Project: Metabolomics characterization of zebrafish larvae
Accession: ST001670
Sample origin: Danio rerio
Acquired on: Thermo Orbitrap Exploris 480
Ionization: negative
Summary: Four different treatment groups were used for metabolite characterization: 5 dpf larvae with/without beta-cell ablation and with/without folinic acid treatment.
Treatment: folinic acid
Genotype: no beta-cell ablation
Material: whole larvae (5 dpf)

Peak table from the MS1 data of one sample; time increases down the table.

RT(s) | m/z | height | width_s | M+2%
314 | 173.005 | 9.4e4 | 27 | -
315 | 171.008 | 2.1e5 | 17 | -
315 | 143.039 | 1.2e5 | 5 | -
315 | 200.019 | 5.8e4 | 18 | -
315 | 99.030 | 1.3e5 | 19 | -
317 | 136.035 | 4.0e5 | 20 | -
317 | 761.581 | 1.0e5 | 21 | -
317 | 833.544 | 7.2e4 | 31 | -
317 | 302.056 | 6.2e4 | 13 | -
317 | 865.579 | 5.8e4 | 10 | -
317 | 230.065 | 5.7e4 | 22 | -
319 | 143.033 | 4.3e5 | 21 | -
319 | 181.072 | 1.4e5 | 21 | -
319 | 180.034 | 1.2e5 | 14 | -
319 | 171.043 | 1.0e5 | 16 | -
319 | 314.208 | 6.8e4 | 20 | -
319 | 143.039 | 1.4e5 | 9 | -
319 | 204.023 | 7.8e4 | 18 | -
319 | 352.043 | 7.4e4 | 13 | -
319 | 113.989 | 6.9e4 | 14 | -
321 | 589.176 | 2.9e5 | 9 | -
321 | 178.072 | 2.9e5 | 21 | -
321 | 89.007 | 2.2e5 | 14 | -
321 | 363.075 | 6.3e4 | 9 | -
321 | 749.573 | 5.7e4 | 18 | -
322 | 330.061 | 1.3e5 | 16 | -
322 | 73.029 | 1.2e5 | 5 | -
322 | 362.072 | 7.4e4 | 15 | -
322 | 79.030 | 5.3e5 | 12 | -
323 | 109.041 | 1.9e5 | 61 | -
323 | 182.075 | 9.5e4 | 10 | -
324 | 99.009 | 3.3e5 | 13 | -
324 | 235.046 | 2.9e5 | 43 | -
324 | 296.090 | 1.9e5 | 19 | -
324 | 748.568 | 1.4e5 | 12 | -
324 | 529.155 | 1.4e5 | 13 | -
324 | 192.053 | 1.3e5 | 24 | -
324 | 141.989 | 1.2e5 | 14 | -
324 | 252.063 | 1.2e5 | 17 | -
324 | 195.087 | 9.3e4 | 15 | -
324 | 590.179 | 8.9e4 | 9 | -
324 | 215.073 | 5.8e4 | 8 | -
324 | 744.566 | 3.7e5 | 34 | -
324 | 95.025 | 2.8e5 | 20 | -
324 | 825.547 | 2.4e5 | 34 | -
324 | 236.063 | 2.0e5 | 5 | -
324 | 220.084 | 1.9e5 | 30 | -
324 | 290.063 | 1.2e5 | 16 | -
324 | 305.070 | 1.1e5 | 11 | -
324 | 261.128 | 1.1e5 | 16 | -
324 | 279.039 | 1.0e5 | 22 | -
324 | 286.127 | 9.7e4 | 26 | -
324 | 234.048 | 7.7e4 | 16 | -
324 | 357.080 | 6.5e4 | 11 | -
325 | 736.492 | 1.5e5 | 35 | -
325 | 234.079 | 7.6e4 | 15 | -
325 | 394.099 | 7.5e4 | 10 | -
325 | 216.053 | 7.4e4 | 16 | -
326 | 73.030 | 1.7e5 | 10 | -
328 | 270.040 | 7.4e4 | 29 | -
328 | 234.051 | 6.0e4 | 16 | -
328 | 236.050 | 7.0e4 | 10 | -
329 | 859.561 | 5.6e4 | 7 | -
330 | 116.929 | 3.7e5 | 5 | -
330 | 469.134 | 1.0e5 | 14 | -
330 | 115.021 | 6.9e4 | 18 | -
330 | 253.083 | 6.7e4 | 22 | -
330 | 88.004 | 4.1e5 | 13 | -
330 | 235.060 | 1.8e5 | 24 | -
330 | 300.092 | 6.0e4 | 22 | -
330 | 362.108 | 5.8e4 | 11 | -
330 | 120.020 | 5.5e4 | 61 | -
331 | 297.059 | 9.7e4 | 26 | -
331 | 103.015 | 8.7e4 | 6 | -
331 | 146.035 | 6.0e4 | 14 | -
331 | 289.068 | 5.8e4 | 16 | -
332 | 471.149 | 5.3e5 | 18 | -
332 | 104.025 | 3.7e5 | 73 | -
332 | 254.087 | 3.4e5 | 22 | -
332 | 201.058 | 1.2e5 | 14 | -
332 | 457.134 | 8.7e4 | 15 | -
332 | 194.906 | 7.6e4 | 5 | -
332 | 333.094 | 7.3e4 | 9 | -
332 | 344.118 | 6.6e4 | 17 | -
332 | 334.056 | 6.0e4 | 29 | -
332 | 532.174 | 2.8e5 | 19 | -
332 | 264.074 | 1.7e5 | 25 | -
332 | 475.170 | 9.0e4 | 20 | -
333 | 243.062 | 3.0e5 | 23 | -
333 | 495.147 | 1.6e5 | 16 | -
333 | 112.052 | 7.5e4 | 40 | -
334 | 80.002 | 1.5e5 | 12 | -
335 | 94.005 | 9.7e4 | 50 | -
335 | 297.092 | 6.7e4 | 7 | -
336 | 238.085 | 4.0e5 | 24 | -
336 | 236.063 | 3.8e5 | 20 | -
336 | 824.544 | 3.7e5 | 30 | -
336 | 304.067 | 2.9e5 | 24 | -
336 | 281.051 | 1.7e5 | 24 | -
336 | 236.099 | 1.6e5 | 21 | -
336 | 91.031 | 1.1e5 | 16 | -
336 | 121.016 | 9.6e4 | 5 | -
336 | 318.082 | 8.0e4 | 26 | -
336 | 112.015 | 7.0e4 | 6 | -
336 | 126.965 | 3.2e5 | 213 | -
336 | 326.111 | 1.8e5 | 17 | -
336 | 93.021 | 1.5e5 | 5 | -
336 | 737.495 | 8.0e4 | 28 | -
336 | 89.021 | 7.3e4 | 8 | -
336 | 553.152 | 6.9e4 | 20 | -
336 | 218.068 | 6.9e4 | 9 | -
337 | 307.067 | 1.3e5 | 21 | -
338 | 103.015 | 1.1e5 | 16 | -
338 | 838.560 | 2.2e5 | 26 | -
338 | 274.052 | 1.3e5 | 23 | -
338 | 422.114 | 9.2e4 | 7 | -
338 | 252.074 | 9.2e4 | 26 | -
338 | 186.046 | 8.0e4 | 11 | -
338 | 420.098 | 5.9e4 | 23 | -
338 | 295.228 | 5.5e4 | 6 | -
339 | 116.929 | 4.4e5 | 9 | -
339 | 272.056 | 3.6e5 | 27 | -
339 | 348.092 | 1.5e5 | 17 | -
339 | 190.052 | 1.1e5 | 22 | -
339 | 410.134 | 7.7e4 | 10 | -
340 | 88.004 | 4.3e5 | 8 | -
340 | 300.193 | 1.2e5 | 18 | -
340 | 118.016 | 7.8e4 | 7 | -
340 | 263.041 | 5.7e4 | 20 | -
340 | 160.038 | 9.3e4 | 20 | -
340 | 227.059 | 5.8e4 | 30 | -
340 | 423.138 | 5.4e4 | 12 | -
341 | 236.091 | 3.6e5 | 23 | -
341 | 187.042 | 2.4e5 | 22 | -
341 | 299.075 | 1.3e5 | 24 | -
341 | 294.038 | 1.2e5 | 19 | -
341 | 839.563 | 1.1e5 | 13 | -
341 | 325.092 | 8.2e4 | 5 | -
341 | 89.028 | 7.5e4 | 10 | -
341 | 410.095 | 6.7e4 | 27 | -
341 | 327.114 | 6.3e4 | 18 | -
341 | 342.050 | 5.5e4 | 18 | -
342 | 400.132 | 1.1e5 | 18 | -
342 | 238.065 | 6.2e4 | 36 | -
343 | 397.116 | 1.2e5 | 12 | -
344 | 297.244 | 6.7e4 | 31 | -
344 | 421.111 | 5.8e4 | 4 | -
345 | 236.066 | 2.2e5 | 6 | -
345 | 89.021 | 5.6e4 | 4 | -
345 | 164.058 | 3.5e5 | 24 | -
345 | 256.237 | 6.8e4 | 18 | -
345 | 161.009 | 6.4e4 | 22 | -
345 | 157.012 | 5.4e4 | 16 | -
346 | 388.112 | 1.2e5 | 10 | -
346 | 293.151 | 9.8e4 | 17 | -
347 | 79.030 | 4.7e5 | 4 | -
347 | 91.031 | 8.1e4 | 7 | -
347 | 89.028 | 5.8e4 | 7 | -
348 | 163.039 | 1.4e5 | 26 | -
349 | 256.095 | 1.4e5 | 24 | -
349 | 208.077 | 9.2e4 | 9 | -
349 | 797.544 | 9.1e4 | 38 | -
349 | 96.020 | 7.0e4 | 20 | -
349 | 103.015 | 1.1e5 | 5 | -
350 | 159.028 | 4.0e5 | 17 | -
350 | 152.029 | 1.8e5 | 17 | -
351 | 116.929 | 4.5e5 | 11 | -
351 | 823.555 | 1.8e5 | 45 | -
351 | 159.034 | 1.2e5 | 16 | -
351 | 172.044 | 1.1e5 | 29 | -
351 | 265.100 | 1.1e5 | 19 | -
351 | 870.577 | 5.5e4 | 39 | -
351 | 95.025 | 2.9e5 | 32 | -
351 | 125.097 | 6.1e4 | 9 | -
351 | 177.041 | 6.0e4 | 16 | -
352 | 303.130 | 8.3e4 | 12 | -
353 | 184.013 | 5.5e4 | 10 | -
353 | 198.019 | 9.1e4 | 28 | -
353 | 140.010 | 5.4e4 | 18 | -
354 | 783.585 | 5.5e4 | 14 | -
355 | 103.015 | 1.1e5 | 7 | -
356 | 104.025 | 3.5e5 | 7 | -
356 | 782.582 | 9.8e4 | 16 | -
356 | 746.579 | 8.4e4 | 26 | -
356 | 114.031 | 7.9e4 | 7 | -
356 | 91.031 | 6.3e4 | 7 | -
357 | 97.004 | 6.9e4 | 18 | -
357 | 202.044 | 6.0e4 | 7 | -
357 | 746.513 | 9.1e4 | 28 | -
359 | 88.004 | 3.7e5 | 4 | -
359 | 236.043 | 2.3e5 | 12 | -
361 | 114.031 | 1.2e5 | 9 | -
361 | 850.560 | 6.0e5 | 28 | 17
361 | 88.004 | 4.5e5 | 7 | -
361 | 104.025 | 3.6e5 | 22 | -
361 | 140.986 | 3.5e5 | 91 | -
361 | 248.060 | 9.8e4 | 31 | -
361 | 788.523 | 9.2e4 | 29 | -
362 | 251.059 | 3.4e5 | 39 | -
362 | 864.575 | 2.4e5 | 35 | 18
362 | 265.075 | 2.2e5 | 48 | -
362 | 873.576 | 1.2e5 | 36 | -
362 | 720.497 | 7.1e4 | 17 | -
362 | 287.036 | 7.0e4 | 23 | -
362 | 313.239 | 6.7e4 | 24 | -
362 | 747.520 | 5.8e4 | 16 | -
363 | 222.100 | 1.2e5 | 16 | -
363 | 225.024 | 6.8e4 | 14 | -
363 | 876.576 | 6.7e4 | 25 | -
363 | 799.559 | 6.3e4 | 30 | -
365 | 840.530 | 5.8e4 | 32 | -
366 | 182.997 | 8.9e4 | 5 | -
366 | 141.020 | 8.6e4 | 27 | -
366 | 88.004 | 4.5e5 | 3 | -
366 | 274.112 | 2.3e5 | 10 | -
366 | 235.060 | 9.0e4 | 3 | -
366 | 218.068 | 8.9e4 | 3 | -
366 | 270.040 | 7.7e4 | 3 | -
366 | 243.124 | 6.1e4 | 10 | -
366 | 297.059 | 5.7e4 | 4 | -
366 | 253.075 | 5.4e4 | 10 | -
367 | 253.012 | 2.2e5 | 16 | -
367 | 214.996 | 1.0e5 | 33 | -
367 | 255.009 | 8.1e4 | 12 | -
367 | 280.031 | 5.9e4 | 15 | -
368 | 99.009 | 2.7e5 | 51 | -
368 | 271.023 | 1.2e5 | 11 | -
368 | 231.087 | 1.0e5 | 5 | -
368 | 266.015 | 5.4e4 | 10 | -
368 | 238.996 | 3.7e5 | 18 | -
368 | 139.985 | 2.1e5 | 9 | -
368 | 240.993 | 1.2e5 | 11 | -
368 | 165.023 | 1.1e5 | 82 | -
368 | 214.969 | 7.8e4 | 5 | -
368 | 202.091 | 5.8e4 | 13 | -
369 | 88.004 | 4.7e5 | 5 | -
369 | 176.039 | 1.7e5 | 27 | -
369 | 254.991 | 1.2e5 | 14 | -
369 | 210.044 | 9.3e4 | 4 | -
370 | 229.156 | 4.7e5 | 14 | -
370 | 296.100 | 2.5e5 | 5 | -
370 | 158.082 | 1.1e5 | 6 | -
370 | 237.044 | 7.4e4 | 3 | -
370 | 741.902 | 6.9e4 | 4 | -
370 | 359.125 | 6.6e4 | 6 | -
370 | 231.124 | 6.2e4 | 3 | -
370 | 539.250 | 1.3e5 | 6 | -
371 | 264.107 | 4.7e5 | 4 | -
371 | 168.060 | 4.5e5 | 5 | -
371 | 326.074 | 4.3e5 | 4 | -
371 | 88.040 | 2.2e5 | 3 | -
371 | 201.088 | 1.6e5 | 7 | -
371 | 212.050 | 1.3e5 | 6 | -
371 | 263.104 | 9.2e4 | 3 | -
371 | 211.109 | 7.5e4 | 3 | -
371 | 266.009 | 6.4e4 | 4 | -
371 | 328.069 | 6.1e4 | 3 | -
371 | 276.062 | 6.0e4 | 3 | -
371 | 135.895 | 5.3e4 | 3 | -
372 | 318.029 | 5.4e5 | 5 | -
372 | 205.035 | 4.5e5 | 7 | -
372 | 226.124 | 4.1e5 | 3 | -
372 | 215.997 | 3.3e5 | 4 | -
372 | 200.986 | 3.3e5 | 5 | -
372 | 221.067 | 2.5e5 | 5 | -
372 | 281.099 | 2.3e5 | 5 | -
372 | 537.234 | 2.2e5 | 4 | -
372 | 244.100 | 2.2e5 | 4 | -
372 | 364.118 | 2.0e5 | 3 | -
372 | 457.268 | 2.0e5 | 4 | -
372 | 446.238 | 1.9e5 | 3 | -
372 | 219.101 | 1.9e5 | 3 | -
372 | 146.082 | 1.7e5 | 3 | -
372 | 627.375 | 1.6e5 | 5 | -
372 | 266.104 | 1.6e5 | 4 | -
372 | 328.056 | 1.5e5 | 4 | -
372 | 321.109 | 1.4e5 | 4 | -
372 | 229.108 | 1.3e5 | 7 | -
372 | 353.162 | 1.2e5 | 5 | -
372 | 300.040 | 1.1e5 | 5 | -
372 | 328.151 | 1.0e5 | 6 | -
372 | 316.080 | 9.8e4 | 4 | -
372 | 100.934 | 9.4e4 | 10 | -
372 | 322.077 | 9.1e4 | 4 | -
372 | 260.096 | 8.5e4 | 5 | -
372 | 410.131 | 8.5e4 | 4 | -
372 | 291.126 | 8.5e4 | 4 | -
372 | 153.099 | 8.3e4 | 4 | -
372 | 92.048 | 8.3e4 | 5 | -
372 | 231.018 | 7.7e4 | 3 | -
372 | 339.166 | 7.5e4 | 3 | -
372 | 271.082 | 7.5e4 | 5 | -
372 | 241.999 | 7.1e4 | 3 | -
372 | 217.108 | 6.7e4 | 9 | -
372 | 216.088 | 6.1e4 | 10 | -
372 | 436.146 | 5.7e4 | 4 | -
372 | 149.046 | 5.7e4 | 9 | -
372 | 295.140 | 4.8e5 | 4 | -
372 | 341.038 | 4.3e5 | 4 | -
372 | 167.079 | 3.4e5 | 4 | -
372 | 565.200 | 3.2e5 | 3 | -
372 | 284.125 | 2.9e5 | 5 | -
372 | 251.114 | 2.3e5 | 5 | -
372 | 212.023 | 2.1e5 | 4 | -
372 | 207.087 | 1.9e5 | 3 | -
372 | 404.138 | 1.8e5 | 5 | -
372 | 305.018 | 1.4e5 | 4 | -
372 | 230.135 | 1.3e5 | 5 | -
372 | 236.035 | 1.2e5 | 4 | -
372 | 237.055 | 1.1e5 | 4 | -
372 | 150.994 | 8.9e4 | 4 | -
372 | 185.082 | 8.7e4 | 9 | -
372 | 333.634 | 8.4e4 | 3 | -
372 | 414.138 | 8.2e4 | 7 | -
372 | 276.091 | 8.1e4 | 3 | -
372 | 144.923 | 6.6e4 | 9 | -
372 | 404.120 | 6.3e4 | 3 | -
372 | 287.143 | 6.3e4 | 3 | -
372 | 217.072 | 5.5e4 | 5 | -
373 | 102.020 | 4.5e5 | 2 | -
373 | 287.125 | 3.4e5 | 5 | -
373 | 119.035 | 3.1e5 | 6 | -
373 | 152.996 | 3.0e5 | 5 | -
373 | 342.060 | 2.3e5 | 5 | -
373 | 385.572 | 2.1e5 | 5 | -
373 | 174.077 | 1.9e5 | 5 | -
373 | 316.043 | 1.8e5 | 3 | -
373 | 156.006 | 1.7e5 | 5 | -
373 | 242.187 | 1.6e5 | 10 | -
373 | 231.099 | 1.4e5 | 4 | -
373 | 362.084 | 1.1e5 | 5 | -
373 | 401.143 | 8.5e4 | 3 | -
373 | 314.056 | 8.5e4 | 4 | -
373 | 96.960 | 5.6e4 | 12 | -
374 | 168.981 | 5.9e5 | 5 | -
374 | 145.014 | 5.3e5 | 4 | -
374 | 403.162 | 3.7e5 | 4 | -
374 | 191.020 | 3.1e5 | 5 | -
374 | 187.073 | 3.0e5 | 4 | -
374 | 328.045 | 3.0e5 | 5 | -
374 | 147.030 | 2.9e5 | 5 | -
374 | 163.061 | 2.8e5 | 3 | -
374 | 169.081 | 2.7e5 | 4 | -
374 | 216.999 | 2.7e5 | 4 | -
374 | 529.129 | 2.7e5 | 3 | -
374 | 693.186 | 2.5e5 | 3 | -
374 | 446.015 | 2.4e5 | 4 | -
374 | 154.966 | 2.3e5 | 4 | -
374 | 137.036 | 2.3e5 | 4 | -
374 | 154.044 | 2.3e5 | 5 | -
374 | 482.254 | 2.1e5 | 14 | -
374 | 198.034 | 2.0e5 | 6 | -
374 | 316.069 | 1.9e5 | 4 | -
374 | 209.012 | 1.7e5 | 5 | -
374 | 77.015 | 1.6e5 | 4 | -
374 | 214.029 | 1.4e5 | 4 | -
374 | 290.034 | 1.4e5 | 4 | -
374 | 144.006 | 1.2e5 | 5 | -
374 | 215.056 | 1.2e5 | 5 | -
374 | 282.084 | 1.2e5 | 5 | -
374 | 176.056 | 1.2e5 | 3 | -
374 | 199.011 | 1.2e5 | 3 | -
374 | 538.116 | 1.2e5 | 4 | -
374 | 154.062 | 1.2e5 | 5 | -
374 | 340.144 | 1.1e5 | 3 | -
374 | 385.070 | 9.9e4 | 5 | -
374 | 288.098 | 9.9e4 | 3 | -
374 | 455.131 | 9.8e4 | 5 | -
374 | 551.111 | 8.7e4 | 3 | -
374 | 480.239 | 8.2e4 | 7 | -
374 | 261.109 | 7.8e4 | 3 | -
374 | 625.359 | 7.4e4 | 7 | -
374 | 223.028 | 6.8e4 | 3 | -
374 | 170.991 | 6.6e4 | 3 | -
374 | 487.217 | 6.6e4 | 4 | -
374 | 166.062 | 6.3e4 | 3 | -
374 | 142.051 | 6.2e4 | 5 | -
374 | 442.139 | 5.9e4 | 3 | -
374 | 369.178 | 5.7e5 | 5 | -
374 | 102.020 | 5.3e5 | 3 | -
374 | 215.104 | 4.5e5 | 4 | -
374 | 538.202 | 3.3e5 | 3 | -
374 | 75.009 | 3.0e5 | 5 | -
374 | 211.001 | 2.9e5 | 4 | -
374 | 171.030 | 2.9e5 | 5 | -
374 | 365.071 | 2.8e5 | 3 | -
374 | 278.070 | 2.7e5 | 6 | -
374 | 116.035 | 2.7e5 | 5 | -
374 | 216.018 | 2.4e5 | 4 | -
374 | 159.030 | 1.9e5 | 5 | -
374 | 130.051 | 1.8e5 | 3 | -
374 | 153.086 | 1.7e5 | 4 | -
374 | 293.081 | 1.3e5 | 4 | -
374 | 250.019 | 1.3e5 | 4 | -
374 | 397.245 | 1.2e5 | 4 | -
374 | 370.120 | 1.1e5 | 5 | -
374 | 494.255 | 1.1e5 | 9 | -
374 | 144.067 | 8.5e4 | 4 | -
374 | 267.074 | 8.0e4 | 4 | -
374 | 132.030 | 7.0e4 | 4 | -
